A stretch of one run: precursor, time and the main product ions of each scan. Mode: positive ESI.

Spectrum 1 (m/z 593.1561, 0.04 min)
565.341 | 0.17 / 556.948 | 0.23 / 535.335 | 0.20 / 522.011 | 0.19 / 520.010 | 0.18 / 371.082 | 0.35 / 359.216 | 0.19 / 355.054 | 1.00 / 281.062 | 0.33 / 240.225 | 0.17

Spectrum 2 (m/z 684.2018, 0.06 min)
429.089 | 0.40 / 400.985 | 0.16 / 359.029 | 0.69 / 355.070 | 0.68 / 341.018 | 1.00 / 285.010 | 0.17 / 281.051 | 0.18 / 225.043 | 0.25 / 221.085 | 0.43 / 149.045 | 0.26

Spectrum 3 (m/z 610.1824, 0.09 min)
415.037 | 0.10 / 400.985 | 0.14 / 355.070 | 1.00 / 299.062 | 0.13 / 285.010 | 0.21 / 281.051 | 0.20 / 266.999 | 0.11 / 239.095 | 0.09 / 221.084 | 0.31 / 149.045 | 0.14

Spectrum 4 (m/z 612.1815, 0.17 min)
402.983 | 0.18 / 357.068 | 1.00 / 356.071 | 0.35 / 355.070 | 0.58 / 287.007 | 0.13 / 285.010 | 0.16 / 283.049 | 0.13 / 281.051 | 0.15 / 221.085 | 0.34 / 149.045 | 0.17

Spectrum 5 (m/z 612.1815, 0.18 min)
595.191 | 0.05 / 579.159 | 0.07 / 373.122 | 0.04 / 371.044 | 0.04 / 357.064 | 1.00 / 356.067 | 0.39 / 355.051 | 0.55 / 280.988 | 0.03 / 220.991 | 0.03

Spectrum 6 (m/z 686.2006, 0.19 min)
431.087 | 0.63 / 361.026 | 0.78 / 359.028 | 0.66 / 357.067 | 0.69 / 355.070 | 0.72 / 343.015 | 1.00 / 342.018 | 0.56 / 341.018 | 0.99 / 221.084 | 0.71 / 149.045 | 0.55

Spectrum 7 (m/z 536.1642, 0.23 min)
415.037 | 0.50 / 344.977 | 0.15 / 341.018 | 0.14 / 326.966 | 0.11 / 299.062 | 0.67 / 281.051 | 1.00 / 223.064 | 0.10 / 221.084 | 0.12 / 149.045 | 0.44 / 147.066 | 0.15

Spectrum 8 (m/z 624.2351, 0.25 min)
299.062 | 0.23 / 295.103 | 0.10 / 281.051 | 0.33 / 239.095 | 0.31 / 225.043 | 0.76 / 221.084 | 1.00 / 207.032 | 0.27 / 167.056 | 0.05 / 149.045 | 0.44 / 147.066 | 0.15

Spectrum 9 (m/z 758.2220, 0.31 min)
415.037 | 0.49 / 359.029 | 0.44 / 355.071 | 0.41 / 341.018 | 0.70 / 299.062 | 0.76 / 281.051 | 1.00 / 239.095 | 0.18 / 225.043 | 0.23 / 221.085 | 0.38 / 149.045 | 0.51

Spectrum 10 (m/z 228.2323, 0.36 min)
211.008 | 0.88 / 210.157 | 1.00 / 201.777 | 0.52 / 193.167 | 0.45 / 188.025 | 0.25 / 182.926 | 0.73 / 171.920 | 0.71 / 170.144 | 0.32 / 169.085 | 0.25 / 154.896 | 0.41

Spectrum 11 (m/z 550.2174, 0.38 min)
369.123 | 0.11 / 355.067 | 0.06 / 299.062 | 0.20 / 295.103 | 0.21 / 281.051 | 0.30 / 239.095 | 0.26 / 225.043 | 0.43 / 221.084 | 1.00 / 207.033 | 0.14 / 149.045 | 0.31

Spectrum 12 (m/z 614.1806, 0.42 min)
597.234 | 0.09 / 581.183 | 0.10 / 493.216 | 0.03 / 375.135 | 0.04 / 359.059 | 0.62 / 358.059 | 0.44 / 357.069 | 1.00 / 356.118 | 0.27 / 355.069 | 0.21 / 222.996 | 0.07

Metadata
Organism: Homo sapiens
Instrument: LTQ Orbitrap Velos
Time: 3 hours
Material: Calu-3 2B4 cells
Treatment: mock infection
Method: lipidomics, positive mode
Title: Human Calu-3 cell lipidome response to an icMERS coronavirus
